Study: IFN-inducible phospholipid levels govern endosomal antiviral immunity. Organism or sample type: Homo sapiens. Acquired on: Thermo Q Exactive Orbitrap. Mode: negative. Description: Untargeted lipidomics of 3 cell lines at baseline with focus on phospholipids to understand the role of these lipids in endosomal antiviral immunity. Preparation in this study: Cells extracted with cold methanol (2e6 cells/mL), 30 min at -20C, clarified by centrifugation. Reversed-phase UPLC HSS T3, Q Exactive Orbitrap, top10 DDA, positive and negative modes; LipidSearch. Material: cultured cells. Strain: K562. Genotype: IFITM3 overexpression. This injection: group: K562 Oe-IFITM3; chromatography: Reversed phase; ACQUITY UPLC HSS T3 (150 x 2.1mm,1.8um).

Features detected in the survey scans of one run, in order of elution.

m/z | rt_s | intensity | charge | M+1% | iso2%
198.942 | 615 | 6.0e3 | - | - | -
301.240 | 616 | 7.5e3 | - | - | -
492.167 | 616 | 6.4e3 | - | - | -
567.392 | 616 | 6.4e3 | - | - | -
311.151 | 616 | 6.4e3 | - | - | -
296.224 | 616 | 4.1e3 | - | - | -
239.130 | 617 | 4.7e3 | - | - | -
421.301 | 619 | 1.8e4 | - | - | -
449.231 | 619 | 1.6e4 | - | - | -
535.388 | 619 | 1.1e4 | - | - | -
255.248 | 619 | 8.0e3 | - | - | -
639.434 | 619 | 8.0e3 | - | - | -
185.911 | 619 | 6.7e3 | - | - | -
325.152 | 619 | 6.1e3 | - | - | -
426.138 | 619 | 5.9e3 | - | - | -
343.222 | 621 | 3.2e4 | - | - | -
436.231 | 621 | 2.8e4 | - | - | -
389.281 | 621 | 2.8e4 | - | - | -
423.228 | 621 | 2.7e4 | - | - | -
427.239 | 621 | 2.6e4 | - | - | -
384.217 | 621 | 2.6e4 | - | - | -
473.285 | 621 | 2.5e4 | - | - | -
441.255 | 621 | 2.4e4 | - | - | -
515.259 | 621 | 2.3e4 | - | - | -
465.177 | 621 | 2.3e4 | - | - | -
462.203 | 621 | 2.1e4 | - | - | -
431.196 | 621 | 2.1e4 | - | - | -
501.244 | 621 | 2.1e4 | - | - | -
799.493 | 621 | 1.8e4 | - | - | -
617.425 | 621 | 1.8e4 | - | - | -
432.195 | 621 | 1.7e4 | - | - | -
316.892 | 621 | 1.7e4 | - | - | -
426.203 | 621 | 1.6e4 | - | - | -
527.216 | 621 | 1.6e4 | - | - | -
561.489 | 621 | 1.3e4 | - | - | -
423.184 | 621 | 1.2e4 | - | - | -
514.198 | 621 | 1.2e4 | - | - | -
463.201 | 621 | 1.2e4 | - | - | -
528.215 | 621 | 1.1e4 | - | - | -
575.241 | 621 | 1.1e4 | - | - | -
683.317 | 621 | 1.1e4 | - | - | -
162.019 | 621 | 9.5e3 | - | - | -
324.156 | 621 | 9.5e3 | - | - | -
621.192 | 621 | 8.4e3 | - | - | -
404.106 | 621 | 8.4e3 | - | - | -
575.186 | 621 | 8.3e3 | - | - | -
422.081 | 621 | 8.2e3 | - | - | -
513.200 | 622 | 9.3e3 | - | - | -
638.182 | 622 | 9.0e3 | - | - | -
208.935 | 622 | 7.9e3 | - | - | -
164.895 | 622 | 6.0e3 | - | - | -
201.113 | 622 | 5.2e3 | - | - | -
656.397 | 624 | 7.2e3 | - | - | -
295.265 | 625 | 8.6e3 | - | - | -
172.994 | 626 | 7.4e3 | - | - | -
281.214 | 626 | 5.9e3 | - | - | -
383.355 | 628 | 1.4e4 | - | - | -
846.626 | 628 | 1.1e4 | - | - | -
235.980 | 628 | 5.2e3 | - | - | -
249.154 | 629 | 8.1e3 | - | - | -
707.598 | 629 | 7.5e3 | - | - | -
270.976 | 629 | 7.0e3 | - | - | -
296.224 | 629 | 5.5e3 | - | - | -
405.225 | 631 | 9.4e3 | - | - | -
646.296 | 631 | 8.1e3 | - | - | -
439.127 | 631 | 7.5e3 | - | - | -
423.164 | 631 | 7.0e3 | - | - | -
208.940 | 631 | 6.1e3 | - | - | -
399.157 | 631 | 5.9e3 | - | - | -
493.366 | 632 | 1.9e4 | - | - | -
538.321 | 632 | 9.5e3 | - | - | -
387.116 | 632 | 8.2e3 | - | - | -
638.183 | 632 | 8.0e3 | - | - | -
153.066 | 632 | 6.6e3 | - | - | -
596.375 | 633 | 6.5e3 | - | - | -
418.216 | 634 | 7.5e3 | - | - | -
843.655 | 634 | 7.4e3 | - | - | -
448.140 | 634 | 6.8e3 | - | - | -
764.583 | 634 | 6.1e3 | - | - | -
302.965 | 634 | 5.5e3 | - | - | -
580.215 | 636 | 9.2e3 | - | - | -
806.593 | 636 | 7.9e3 | - | - | -
211.920 | 636 | 7.0e3 | - | - | -
311.151 | 637 | 8.3e3 | - | - | -
191.946 | 637 | 5.5e3 | - | - | -
711.629 | 638 | 1.3e4 | - | - | -
599.253 | 638 | 9.2e3 | - | - | -
176.083 | 638 | 8.6e3 | - | - | -
151.087 | 638 | 8.5e3 | - | - | -
644.422 | 638 | 7.4e3 | - | - | -
171.066 | 638 | 6.6e3 | - | - | -
289.947 | 638 | 6.6e3 | - | - | -
907.629 | 638 | 5.8e3 | - | - | -
937.706 | 639 | 6.9e3 | - | - | -
421.301 | 639 | 6.7e3 | - | - | -
465.130 | 639 | 6.3e3 | - | - | -
238.949 | 639 | 5.6e3 | - | - | -
283.282 | 641 | 8.5e3 | - | - | -
256.960 | 641 | 5.5e3 | - | - | -
205.962 | 642 | 1.5e4 | - | - | -
551.196 | 642 | 8.4e3 | - | - | -
800.555 | 642 | 8.1e3 | - | - | -
468.122 | 642 | 7.8e3 | - | - | -
269.152 | 642 | 7.7e3 | - | - | -
395.132 | 642 | 6.3e3 | - | - | -
161.937 | 642 | 6.1e3 | - | - | -
213.866 | 643 | 6.9e3 | - | - | -
209.005 | 644 | 9.4e3 | - | - | -
288.949 | 644 | 6.6e3 | - | - | -
533.138 | 644 | 5.6e3 | - | - | -
832.611 | 646 | 2.0e4 | - | - | -
694.638 | 646 | 8.3e3 | - | - | -
403.197 | 646 | 6.9e3 | - | - | -
172.994 | 646 | 5.9e3 | - | - | -
353.202 | 647 | 7.7e3 | - | - | -
909.553 | 647 | 7.5e3 | - | - | -
325.152 | 647 | 6.5e3 | - | - | -
269.177 | 648 | 7.3e3 | - | - | -
302.965 | 648 | 7.2e3 | - | - | -
185.911 | 648 | 6.0e3 | - | - | -
507.382 | 650 | 1.8e4 | - | - | -
579.387 | 650 | 1.8e4 | - | - | -
833.523 | 650 | 1.1e4 | - | - | -
160.072 | 650 | 7.0e3 | - | - | -
211.064 | 650 | 5.4e3 | - | - | -
313.932 | 651 | 8.7e3 | - | - | -
666.362 | 651 | 8.1e3 | - | - | -
1165.992 | 651 | 8.1e3 | - | - | -
461.346 | 653 | 2.8e4 | 1 | 45 | -
693.482 | 653 | 1.7e4 | 1 | 47 | -
833.614 | 653 | 1.1e4 | - | - | -
199.098 | 653 | 8.0e3 | - | - | -
877.667 | 653 | 7.8e3 | - | - | -
859.539 | 654 | 2.2e4 | 1 | 58 | -
227.129 | 654 | 7.4e3 | - | - | -
529.392 | 655 | 2.8e4 | - | - | -
638.182 | 655 | 1.0e4 | - | - | -
476.327 | 657 | 9.7e3 | - | - | -
161.894 | 657 | 8.5e3 | - | - | -
764.583 | 657 | 8.0e3 | - | - | -
169.098 | 657 | 7.4e3 | - | - | -
544.282 | 658 | 2.4e4 | - | - | -
859.694 | 658 | 8.5e3 | - | - | -
821.645 | 658 | 7.0e3 | - | - | -
358.997 | 658 | 6.5e3 | - | - | -
464.128 | 659 | 3.1e4 | - | - | -
237.951 | 659 | 1.1e4 | - | - | -
203.033 | 659 | 9.7e3 | - | - | -
730.571 | 659 | 9.6e3 | - | - | -
422.082 | 659 | 9.2e3 | - | - | -
313.932 | 659 | 8.7e3 | - | - | -
797.404 | 659 | 8.6e3 | - | - | -
235.954 | 659 | 8.4e3 | - | - | -
474.173 | 659 | 7.1e3 | - | - | -
240.970 | 659 | 6.9e3 | - | - | -
344.981 | 661 | 1.1e4 | - | - | -
443.249 | 661 | 1.0e4 | - | - | -
494.214 | 661 | 8.4e3 | - | - | -
329.271 | 661 | 8.4e3 | - | - | -
585.354 | 661 | 6.6e3 | - | - | -
232.925 | 662 | 1.2e4 | - | - | -
621.193 | 662 | 9.9e3 | - | - | -
545.284 | 662 | 9.0e3 | - | - | -
371.157 | 662 | 9.0e3 | - | - | -
524.095 | 662 | 7.4e3 | - | - | -
501.376 | 664 | 2.0e4 | - | - | -
527.292 | 664 | 1.4e4 | - | - | -
541.308 | 664 | 1.0e4 | - | - | -
257.926 | 664 | 9.8e3 | - | - | -
1005.977 | 664 | 8.4e3 | - | - | -
703.417 | 664 | 8.0e3 | - | - | -
599.332 | 664 | 7.5e3 | - | - | -
744.558 | 664 | 7.4e3 | - | - | -
474.340 | 664 | 6.6e3 | - | - | -
1205.965 | 665 | 1.3e4 | - | - | -
478.151 | 665 | 9.7e3 | - | - | -
1479.988 | 665 | 9.2e3 | - | - | -
324.156 | 665 | 8.2e3 | - | - | -
399.157 | 665 | 7.3e3 | - | - | -
176.083 | 666 | 1.0e4 | - | - | -
643.322 | 666 | 8.9e3 | - | - | -
163.087 | 666 | 6.4e3 | - | - | -
481.286 | 668 | 1.0e4 | - | - | -
629.306 | 668 | 8.1e3 | - | - | -
239.166 | 668 | 7.4e3 | - | - | -
183.005 | 668 | 7.3e3 | - | - | -
511.185 | 669 | 9.5e3 | - | - | -
1105.971 | 671 | 1.3e4 | - | - | -
249.154 | 671 | 9.1e3 | - | - | -
385.142 | 671 | 8.4e3 | - | - | -
806.593 | 671 | 8.1e3 | - | - | -
197.021 | 671 | 8.1e3 | - | - | -
337.207 | 671 | 7.5e3 | - | - | -
210.932 | 672 | 6.5e3 | - | - | -
970.532 | 673 | 2.6e4 | - | - | -
967.558 | 673 | 2.3e4 | - | - | -
953.542 | 673 | 1.6e4 | - | - | -
701.598 | 673 | 1.2e4 | 1 | 65 | -
1305.958 | 673 | 1.1e4 | - | - | -
575.186 | 673 | 1.1e4 | - | - | -
844.657 | 673 | 9.0e3 | - | - | -
211.064 | 673 | 7.1e3 | - | - | -
152.035 | 673 | 6.2e3 | - | - | -
854.603 | 675 | 1.3e4 | - | - | -
250.146 | 675 | 9.1e3 | - | - | -
666.361 | 675 | 8.1e3 | - | - | -
476.327 | 675 | 7.7e3 | - | - | -
489.192 | 676 | 1.2e4 | - | - | -
255.136 | 676 | 1.0e4 | - | - | -
167.082 | 676 | 9.1e3 | - | - | -
873.709 | 676 | 7.4e3 | - | - | -
313.933 | 676 | 6.7e3 | - | - | -
495.306 | 678 | 3.1e4 | 1 | 35 | -
422.082 | 678 | 9.7e3 | - | - | -
423.423 | 680 | 2.9e4 | - | - | -
492.167 | 680 | 1.1e4 | - | - | -
437.110 | 680 | 9.8e3 | - | - | -
946.531 | 680 | 9.4e3 | - | - | -
171.067 | 680 | 7.7e3 | - | - | -
200.940 | 680 | 7.5e3 | - | - | -
269.177 | 680 | 7.0e3 | - | - | -
773.538 | 682 | 2.1e4 | 1 | 46 | -
510.349 | 682 | 1.1e4 | - | - | -
311.156 | 682 | 9.3e3 | - | - | -
238.949 | 682 | 8.4e3 | - | - | -
240.872 | 683 | 8.2e3 | - | - | -
379.282 | 684 | 1.8e4 | - | - | -
651.343 | 684 | 1.1e4 | - | - | -
325.166 | 684 | 9.9e3 | - | - | -
466.304 | 686 | 2.6e4 | - | - | -
337.186 | 686 | 2.5e4 | - | - | -
439.286 | 686 | 1.0e4 | - | - | -
182.964 | 686 | 6.7e3 | - | - | -
509.157 | 687 | 1.6e4 | - | - | -
314.169 | 687 | 1.6e4 | - | - | -
248.081 | 687 | 1.1e4 | - | - | -
744.557 | 687 | 8.8e3 | - | - | -
239.888 | 687 | 7.0e3 | - | - | -
849.554 | 689 | 1.2e4 | - | - | -
249.154 | 689 | 1.1e4 | - | - | -
859.694 | 689 | 9.8e3 | - | - | -
607.367 | 690 | 1.7e4 | - | - | -
1265.986 | 690 | 1.3e4 | - | - | -
891.684 | 690 | 1.1e4 | - | - | -
213.866 | 690 | 1.0e4 | - | - | -
176.826 | 690 | 9.2e3 | - | - | -
254.222 | 690 | 9.0e3 | - | - | -
269.152 | 691 | 1.4e4 | - | - | -
637.327 | 691 | 9.0e3 | - | - | -
418.216 | 691 | 7.7e3 | - | - | -
299.150 | 693 | 3.1e4 | - | - | -
913.585 | 693 | 2.4e4 | 1 | 54 | -
423.163 | 693 | 1.1e4 | - | - | -
580.120 | 693 | 9.6e3 | - | - | -
201.906 | 694 | 2.7e4 | - | - | -
584.357 | 694 | 2.4e4 | - | - | -
411.167 | 694 | 2.3e4 | - | - | -
165.837 | 694 | 1.8e4 | - | - | -
865.595 | 694 | 1.7e4 | - | - | -
482.335 | 694 | 1.7e4 | - | - | -
397.161 | 694 | 1.4e4 | - | - | -
797.404 | 694 | 9.2e3 | - | - | -
158.893 | 694 | 8.6e3 | - | - | -
643.418 | 696 | 2.5e4 | 1 | 49 | -
495.141 | 696 | 2.2e4 | - | - | -
561.398 | 696 | 2.1e4 | - | - | -
403.197 | 696 | 1.0e4 | - | - | -
494.214 | 696 | 9.5e3 | - | - | -
307.079 | 696 | 9.2e3 | - | - | -
240.970 | 696 | 8.3e3 | - | - | -
541.207 | 696 | 8.0e3 | - | - | -
570.342 | 697 | 2.9e4 | 1 | 38 | -
405.306 | 697 | 1.7e4 | - | - | -
646.297 | 697 | 1.2e4 | - | - | -
199.902 | 697 | 1.0e4 | - | - | -
489.192 | 697 | 8.9e3 | - | - | -
341.208 | 698 | 2.7e4 | - | - | -
665.359 | 698 | 2.0e4 | - | - | -
425.112 | 698 | 1.6e4 | - | - | -
583.300 | 698 | 1.4e4 | - | - | -
353.218 | 698 | 1.4e4 | - | - | -
563.401 | 698 | 1.2e4 | - | - | -
154.051 | 698 | 1.1e4 | - | - | -
585.355 | 698 | 9.9e3 | - | - | -
230.987 | 698 | 9.2e3 | - | - | -
643.322 | 698 | 8.5e3 | - | - | -
919.605 | 698 | 7.3e3 | - | - | -
481.126 | 700 | 2.7e4 | - | - | -
709.534 | 700 | 1.5e4 | - | - | -
426.138 | 700 | 1.4e4 | - | - | -
162.940 | 700 | 1.3e4 | - | - | -
383.318 | 700 | 1.0e4 | - | - | -
289.904 | 700 | 9.8e3 | - | - | -
385.142 | 700 | 9.6e3 | - | - | -
164.083 | 701 | 2.9e4 | - | - | -
178.098 | 701 | 2.3e4 | - | - | -
837.556 | 701 | 2.2e4 | - | - | -
176.083 | 701 | 1.6e4 | - | - | -
796.601 | 701 | 1.2e4 | - | - | -
783.514 | 701 | 1.1e4 | - | - | -
521.330 | 701 | 9.8e3 | - | - | -
203.033 | 701 | 9.5e3 | - | - | -
325.206 | 701 | 8.9e3 | - | - | -
162.019 | 701 | 8.5e3 | - | - | -
183.037 | 701 | 8.3e3 | - | - | -
763.481 | 703 | 3.0e4 | - | - | -
519.152 | 703 | 2.7e4 | - | - | -
747.494 | 703 | 1.5e4 | - | - | -
718.336 | 703 | 1.5e4 | - | - | -
255.136 | 703 | 1.4e4 | - | - | -
561.308 | 703 | 1.3e4 | - | - | -
299.160 | 703 | 1.1e4 | - | - | -
266.152 | 703 | 1.0e4 | - | - | -
237.951 | 703 | 8.9e3 | - | - | -
222.125 | 703 | 8.6e3 | - | - | -
735.459 | 704 | 2.0e4 | 1 | 50 | -
451.312 | 704 | 2.0e4 | - | - | -
309.176 | 704 | 1.9e4 | - | - | -
220.874 | 704 | 1.7e4 | - | - | -
440.154 | 704 | 1.3e4 | - | - | -
937.635 | 704 | 1.1e4 | - | - | -
908.649 | 704 | 9.6e3 | - | - | -
640.455 | 704 | 8.9e3 | - | - | -
667.555 | 704 | 8.4e3 | - | - | -
211.947 | 704 | 8.3e3 | - | - | -
171.885 | 705 | 2.9e4 | - | - | -
559.310 | 705 | 2.5e4 | - | - | -
483.329 | 705 | 2.1e4 | - | - | -
453.306 | 705 | 1.2e4 | - | - | -
1465.973 | 705 | 1.1e4 | - | - | -
173.882 | 705 | 9.4e3 | - | - | -
468.123 | 705 | 9.2e3 | - | - | -
655.340 | 705 | 8.9e3 | - | - | -
369.129 | 707 | 3.0e4 | - | - | -
198.904 | 707 | 2.5e4 | - | - | -
679.406 | 707 | 2.3e4 | - | - | -
657.582 | 707 | 2.1e4 | - | - | -
640.592 | 707 | 1.9e4 | 1 | 61 | -
151.087 | 707 | 1.7e4 | - | - | -
269.152 | 707 | 1.5e4 | - | - | -
730.577 | 707 | 1.5e4 | - | - | -
316.922 | 707 | 1.5e4 | - | - | -
596.375 | 707 | 1.5e4 | - | - | -
295.139 | 707 | 1.3e4 | - | - | -
241.120 | 707 | 1.3e4 | - | - | -
355.113 | 707 | 1.3e4 | - | - | -
401.901 | 707 | 1.2e4 | - | - | -
204.114 | 707 | 1.0e4 | - | - | -
804.580 | 707 | 9.4e3 | - | - | -
193.854 | 707 | 8.4e3 | - | - | -
219.978 | 707 | 8.1e3 | - | - | -
197.907 | 708 | 2.3e4 | - | - | -
309.155 | 708 | 2.3e4 | - | - | -
219.876 | 708 | 2.1e4 | - | - | -
191.858 | 708 | 1.7e4 | - | - | -
265.012 | 708 | 1.5e4 | - | - | -
1379.995 | 708 | 1.3e4 | - | - | -
556.226 | 708 | 1.3e4 | - | - | -
185.082 | 708 | 8.2e3 | - | - | -
719.338 | 708 | 7.8e3 | - | - | -
483.154 | 710 | 2.0e4 | - | - | -
567.393 | 710 | 1.6e4 | - | - | -
204.925 | 710 | 1.6e4 | - | - | -
566.104 | 710 | 1.3e4 | - | - | -
580.120 | 710 | 9.1e3 | - | - | -
477.346 | 710 | 9.0e3 | - | - | -
162.033 | 710 | 8.9e3 | - | - | -
187.134 | 710 | 8.5e3 | - | - | -
283.249 | 710 | 8.1e3 | - | - | -
723.453 | 710 | 7.8e3 | - | - | -
616.322 | 711 | 1.5e4 | - | - | -
374.881 | 711 | 1.1e4 | - | - | -
158.939 | 711 | 1.0e4 | - | - | -
703.417 | 711 | 8.1e3 | - | - | -
781.573 | 712 | 2.5e4 | - | - | -
760.384 | 712 | 2.4e4 | - | - | -
660.370 | 712 | 2.1e4 | - | - | -
190.099 | 712 | 1.9e4 | - | - | -
873.709 | 712 | 1.7e4 | - | - | -
154.087 | 712 | 1.7e4 | - | - | -
411.096 | 712 | 1.6e4 | - | - | -
166.087 | 712 | 1.6e4 | - | - | -
631.350 | 712 | 1.4e4 | - | - | -
801.576 | 712 | 1.3e4 | - | - | -
167.082 | 712 | 1.2e4 | - | - | -
560.312 | 712 | 1.2e4 | - | - | -
240.926 | 712 | 1.0e4 | - | - | -
236.141 | 712 | 1.0e4 | - | - | -
675.395 | 712 | 9.1e3 | - | - | -
858.683 | 712 | 8.8e3 | - | - | -
519.178 | 712 | 8.7e3 | - | - | -
859.694 | 712 | 8.5e3 | - | - | -
987.795 | 712 | 7.7e3 | - | - | -
383.146 | 714 | 2.3e4 | - | - | -
467.110 | 714 | 1.1e4 | - | - | -
491.323 | 714 | 1.0e4 | - | - | -
327.192 | 715 | 3.2e4 | - | - | -
673.398 | 715 | 2.0e4 | - | - | -
425.183 | 715 | 2.0e4 | - | - | -
719.538 | 715 | 1.8e4 | - | - | -
